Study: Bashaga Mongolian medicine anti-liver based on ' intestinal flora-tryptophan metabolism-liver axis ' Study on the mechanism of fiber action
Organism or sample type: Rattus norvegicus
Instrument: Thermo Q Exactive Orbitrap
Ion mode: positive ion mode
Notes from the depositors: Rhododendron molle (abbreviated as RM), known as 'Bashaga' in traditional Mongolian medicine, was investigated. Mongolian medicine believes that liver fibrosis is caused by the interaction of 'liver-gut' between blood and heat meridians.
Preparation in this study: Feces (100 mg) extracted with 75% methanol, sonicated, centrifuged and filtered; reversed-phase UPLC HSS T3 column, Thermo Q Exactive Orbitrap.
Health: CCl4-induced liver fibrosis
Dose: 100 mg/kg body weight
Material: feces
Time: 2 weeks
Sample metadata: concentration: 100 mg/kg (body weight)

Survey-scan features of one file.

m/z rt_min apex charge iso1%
172.1695 10.93 3.4e5 - -
481.2925 10.93 3.2e5 - -
517.3352 10.93 2.9e5 - -
479.2361 10.93 2.3e5 - -
778.5298 10.97 2.1e6 1 50
455.3136 10.97 1.8e6 - -
984.6820 10.97 1.7e6 1 58
739.4593 10.97 1.0e6 1 44
138.9953 10.97 9.9e5 - -
783.4850 10.97 9.6e5 1 45
439.3187 10.97 8.8e5 - -
506.3137 10.97 8.2e5 2 70
153.0109 10.97 6.0e5 - -
492.8448 11.01 7.6e5 - -
989.6364 11.01 7.0e5 1 42
371.2401 11.01 5.5e5 - -
587.4248 11.01 5.4e5 - -
631.4532 11.01 4.9e5 - -
471.3459 11.01 4.5e5 - -
475.3029 11.01 4.2e5 - -
445.2770 11.01 3.9e5 - -
172.9563 11.01 2.6e5 - -
217.1951 11.04 2.1e6 - -
535.3027 11.04 2.1e6 - -
482.3248 11.04 1.7e6 - -
607.3810 11.04 1.7e6 1 32
695.4333 11.04 1.7e6 1 35
651.4066 11.04 1.6e6 1 43
901.5843 11.04 1.3e6 1 58
945.6113 11.04 1.3e6 1 66
177.1637 11.04 1.1e6 - -
558.4004 11.04 1.1e6 1 34
643.4898 11.04 1.0e6 - -
563.3554 11.04 9.4e5 - -
203.1795 11.04 9.2e5 - -
193.1588 11.04 9.2e5 - -
470.8321 11.04 8.5e5 2 46
613.4436 11.04 8.0e5 - -
639.5160 11.04 7.3e5 - -
263.2369 11.04 7.0e5 - -
663.4219 11.04 6.6e5 1 44
401.3410 11.04 6.4e5 - -
130.1636 11.04 6.2e5 - -
870.6147 11.04 6.1e5 - -
616.4621 11.04 5.0e5 - -
201.2366 11.04 4.9e5 - -
201.1636 11.04 4.7e5 - -
406.3289 11.04 4.5e5 - -
470.3469 11.04 4.2e5 - -
465.1646 11.04 4.1e5 - -
374.2247 11.04 3.7e5 - -
147.1169 11.04 3.6e5 - -
281.2476 11.04 3.6e5 - -
507.2312 11.04 3.5e5 - -
611.4638 11.04 3.4e5 - -
133.1012 11.04 3.4e5 - -
519.3290 11.04 3.2e5 - -
514.3225 11.04 3.2e5 - -
161.1324 11.04 3.0e5 - -
626.4830 11.04 2.7e5 - -
441.2607 11.04 2.2e5 - -
313.2733 11.08 2.3e6 - -
311.2575 11.08 8.2e5 - -
484.3003 11.08 8.1e5 - -
565.4098 11.08 5.5e5 - -
415.3202 11.08 5.2e5 - -
473.3091 11.08 5.0e5 - -
543.3971 11.11 9.3e5 - -
782.5623 11.11 4.7e5 - -
857.5585 11.15 2.3e6 1 38
521.3842 11.15 2.2e6 2 54
813.5323 11.15 1.7e6 1 40
459.8097 11.15 1.3e6 2 46
356.3157 11.15 1.2e6 - -
633.4719 11.15 1.1e6 1 41
369.2610 11.15 1.0e6 - -
413.3412 11.15 1.0e6 - -
469.3431 11.15 8.4e5 - -
625.4799 11.15 7.0e5 - -
738.5343 11.15 6.0e5 - -
228.2322 11.15 3.4e5 - -
603.4964 11.15 3.4e5 - -
382.2434 11.15 2.8e5 - -
398.3861 11.15 2.4e5 - -
319.2629 11.19 1.2e6 - -
383.3132 11.19 9.2e5 - -
364.3052 11.19 8.0e5 - -
462.2872 11.19 6.4e5 2 56
484.8019 11.19 5.1e5 - -
386.3627 11.19 3.9e5 - -
694.5085 11.19 3.7e5 - -
576.4696 11.19 3.5e5 - -
145.9805 11.19 2.4e5 - -
257.1146 11.19 2.0e5 - -
143.9589 11.19 1.9e5 - -
295.2266 11.19 1.9e5 - -
479.8348 11.22 1.3e6 2 53
769.5058 11.22 1.3e6 1 40
725.4793 11.22 1.0e6 1 43
658.3995 11.22 3.3e5 - -
